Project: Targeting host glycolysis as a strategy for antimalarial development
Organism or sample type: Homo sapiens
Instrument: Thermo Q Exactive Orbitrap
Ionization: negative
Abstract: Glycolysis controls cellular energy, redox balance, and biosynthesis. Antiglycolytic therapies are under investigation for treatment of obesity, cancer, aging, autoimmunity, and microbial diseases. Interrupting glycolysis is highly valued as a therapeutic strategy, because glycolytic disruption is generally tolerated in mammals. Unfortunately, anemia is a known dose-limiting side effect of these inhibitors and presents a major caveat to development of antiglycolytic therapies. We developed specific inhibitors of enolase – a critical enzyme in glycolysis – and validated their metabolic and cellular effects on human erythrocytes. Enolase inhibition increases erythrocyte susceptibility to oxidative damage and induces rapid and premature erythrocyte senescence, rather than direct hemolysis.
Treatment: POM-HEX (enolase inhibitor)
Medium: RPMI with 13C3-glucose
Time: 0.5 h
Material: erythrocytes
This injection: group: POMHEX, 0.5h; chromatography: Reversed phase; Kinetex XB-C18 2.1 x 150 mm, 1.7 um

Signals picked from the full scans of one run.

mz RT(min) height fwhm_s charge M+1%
130.058 0.08 7.1e3 9 - -
167.056 0.09 8.6e3 61 - -
209.067 0.12 6.2e3 11 - -
176.933 0.13 6.9e3 21 - -
172.097 0.16 6.8e3 5 - -
162.102 0.17 8.7e3 16 - -
338.060 0.17 8.0e3 16 - -
178.043 0.17 7.4e3 25 - -
211.133 0.17 6.5e3 6 - -
187.133 0.18 8.5e3 7 - -
74.989 0.18 7.1e3 13 - -
148.024 0.20 7.1e3 5 - -
83.049 0.20 6.6e3 8 - -
157.097 0.20 6.1e3 3 - -
208.072 0.21 6.6e3 10 - -
89.924 0.22 8.4e3 19 - -
73.039 0.22 8.1e3 22 - -
180.065 0.22 6.3e3 9 - -
167.081 0.23 6.8e3 8 - -
115.030 0.25 8.0e3 8 - -
124.002 0.25 7.8e3 18 - -
180.058 0.26 8.3e3 23 - -
235.961 0.26 7.8e3 7 - -
195.076 0.26 7.6e3 6 - -
142.086 0.26 6.4e3 9 - -
183.004 0.30 7.0e3 26 - -
172.097 0.30 6.9e3 10 - -
201.112 0.30 6.8e3 6 - -
161.063 0.30 6.4e3 8 - -
178.050 0.31 1.0e4 15 - -
212.910 0.31 1.0e4 36 - -
95.979 0.31 8.9e3 6 - -
118.931 0.31 7.5e3 9 - -
171.047 0.31 7.1e3 8 - -
171.065 0.33 8.1e3 4 - -
185.056 0.34 7.9e3 9 - -
61.988 0.34 7.6e3 19 - -
123.030 0.34 7.0e3 3 - -
151.061 0.35 7.6e3 16 - -
187.133 0.35 6.7e3 8 - -
63.991 0.36 5.7e3 6 - -
198.051 0.38 9.6e3 13 - -
77.011 0.38 8.5e3 7 - -
116.919 0.38 8.1e3 6 - -
207.105 0.38 7.3e3 8 - -
138.038 0.39 8.2e3 18 - -
113.053 0.39 7.9e3 17 - -
209.056 0.39 7.7e3 16 - -
434.266 0.39 7.2e3 17 - -
61.988 0.40 8.0e3 11 - -
149.023 0.42 7.7e3 16 - -
169.122 0.43 9.1e3 16 - -
235.961 0.43 8.0e3 12 - -
238.119 0.43 7.0e3 9 - -
210.060 0.44 7.3e3 17 - -
238.974 0.46 6.3e3 6 - -
129.065 0.47 1.1e4 38 - -
195.076 0.47 9.3e3 43 - -
190.985 0.47 7.6e3 9 - -
167.081 0.47 7.4e3 11 - -
393.962 0.47 7.0e3 21 - -
99.055 0.47 5.8e3 8 - -
192.077 0.48 8.4e3 12 - -
159.047 0.48 7.8e3 21 - -
160.060 0.48 7.2e3 5 - -
151.014 0.48 6.8e3 16 - -
142.995 0.48 6.5e3 6 - -
207.105 0.49 7.1e3 8 - -
219.006 0.49 6.9e3 5 - -
142.086 0.49 6.9e3 6 - -
240.076 0.49 6.5e3 7 - -
208.061 0.49 6.2e3 6 - -
338.060 0.51 1.1e4 11 - -
171.047 0.51 7.2e3 8 - -
115.030 0.51 7.2e3 16 - -
177.058 0.52 8.3e3 16 - -
178.050 0.52 8.0e3 13 - -
165.029 0.52 7.9e3 16 - -
171.065 0.52 7.5e3 9 - -
141.054 0.53 7.6e3 12 - -
184.035 0.53 7.2e3 13 - -
80.000 0.53 6.6e3 8 - -
109.022 0.54 1.0e4 34 - -
209.057 0.54 9.1e3 34 - -
186.051 0.54 7.5e3 11 - -
173.056 0.54 7.3e3 25 - -
223.028 0.54 6.9e3 5 - -
174.015 0.54 6.3e3 5 - -
188.971 0.56 8.7e3 16 - -
118.931 0.56 7.2e3 7 - -
219.098 0.57 9.4e3 30 - -
264.952 0.57 6.8e3 5 - -
183.040 0.60 6.1e3 7 - -
180.049 0.61 8.1e3 30 - -
143.008 0.61 7.9e3 18 - -
80.012 0.61 7.2e3 5 - -
101.006 0.62 8.5e3 20 - -
157.097 0.62 7.6e3 17 - -
205.072 0.64 8.2e3 5 - -
241.074 0.64 8.1e3 5 - -
89.924 0.64 7.7e3 10 - -
213.149 0.64 7.0e3 24 - -
175.962 0.64 6.9e3 11 - -
160.060 0.64 6.6e3 5 - -
73.039 0.65 9.5e3 12 - -
148.039 0.65 7.0e3 9 - -
88.047 0.66 8.9e3 57 - -
218.958 0.67 9.4e3 40 - -
264.160 0.67 8.6e3 5 - -
163.039 0.67 7.9e3 9 - -
198.051 0.67 7.8e3 13 - -
80.000 0.67 7.3e3 9 - -
223.028 0.67 6.7e3 10 - -
207.967 0.69 9.6e3 27 - -
176.933 0.69 8.5e3 8 - -
83.026 0.69 8.3e3 4 - -
200.173 0.69 7.7e3 7 - -
222.120 0.69 7.1e3 6 - -
106.979 0.70 9.3e3 12 - -
165.058 0.71 8.7e3 27 - -
159.065 0.71 7.4e3 15 - -
141.054 0.73 6.9e3 13 - -
90.922 0.74 7.3e3 5 - -
151.014 0.74 6.4e3 11 - -
187.071 0.75 1.0e4 39 - -
235.961 0.75 9.1e3 12 - -
143.020 0.75 9.0e3 44 - -
142.974 0.75 8.1e3 19 - -
225.087 0.75 7.9e3 33 - -
210.060 0.75 7.4e3 5 - -
94.039 0.75 7.3e3 19 - -
180.065 0.75 6.6e3 7 - -
118.931 0.77 1.0e4 20 - -
157.010 0.77 9.1e3 21 - -
116.919 0.77 7.6e3 9 - -
178.050 0.77 7.5e3 19 - -
219.077 0.77 6.2e3 4 - -
154.995 0.78 1.0e4 23 - -
185.056 0.78 8.0e3 28 - -
116.049 0.78 7.1e3 6 - -
95.979 0.79 9.4e3 41 - -
171.047 0.79 8.5e3 24 - -
260.104 0.79 8.1e3 24 - -
116.042 0.79 8.0e3 41 - -
162.102 0.79 7.7e3 10 - -
195.051 0.79 7.6e3 18 - -
180.058 0.79 7.3e3 7 - -
88.010 0.79 5.7e3 5 - -
369.925 0.81 8.8e3 20 - -
169.122 0.81 8.1e3 21 - -
130.094 0.81 7.7e3 18 - -
157.097 0.81 7.5e3 13 - -
197.056 0.81 7.3e3 4 - -
77.012 0.81 5.8e3 7 - -
167.081 0.82 8.0e3 9 - -
211.133 0.82 7.5e3 21 - -
143.081 0.83 1.0e4 33 - -
125.023 0.83 8.4e3 14 - -
101.006 0.83 6.5e3 7 - -
176.933 0.83 6.4e3 6 - -
123.030 0.83 6.4e3 9 - -
208.061 0.84 1.1e4 18 - -
275.966 0.84 8.7e3 22 - -
172.097 0.84 8.2e3 7 - -
264.160 0.86 8.6e3 10 - -
159.047 0.86 7.4e3 16 - -
83.049 0.87 8.3e3 15 - -
222.120 0.87 7.9e3 11 - -
115.002 0.87 7.1e3 9 - -
202.025 0.88 1.0e4 16 - -
188.971 0.88 1.0e4 12 - -
61.988 0.88 5.7e3 5 - -
116.930 0.91 6.3e3 6 - -
303.961 0.91 6.0e3 7 - -
60.987 0.92 9.2e3 40 - -
80.000 0.92 9.0e3 9 - -
125.070 0.92 8.5e3 18 - -
184.035 0.92 7.0e3 8 - -
113.053 0.92 7.0e3 15 - -
73.039 0.94 8.1e3 15 - -
434.266 0.94 7.9e3 21 - -
151.061 0.94 7.9e3 22 - -
187.133 0.94 6.9e3 21 - -
218.958 0.95 8.8e3 10 - -
213.149 0.95 8.2e3 13 - -
168.029 0.95 7.8e3 9 - -
183.040 0.95 7.4e3 22 - -
183.004 0.95 6.6e3 8 - -
193.061 0.95 6.6e3 7 - -
190.948 0.96 9.1e3 10 - -
134.023 0.99 9.0e3 38 - -
175.995 0.99 8.3e3 5 - -
173.117 1.00 9.1e3 48 - -
223.028 1.00 7.7e3 12 - -
142.086 1.00 7.1e3 12 - -
353.049 1.00 7.1e3 5 - -
142.013 1.00 6.7e3 6 - -
192.077 1.01 7.0e3 5 - -
190.985 1.01 6.8e3 13 - -
123.030 1.01 6.6e3 6 - -
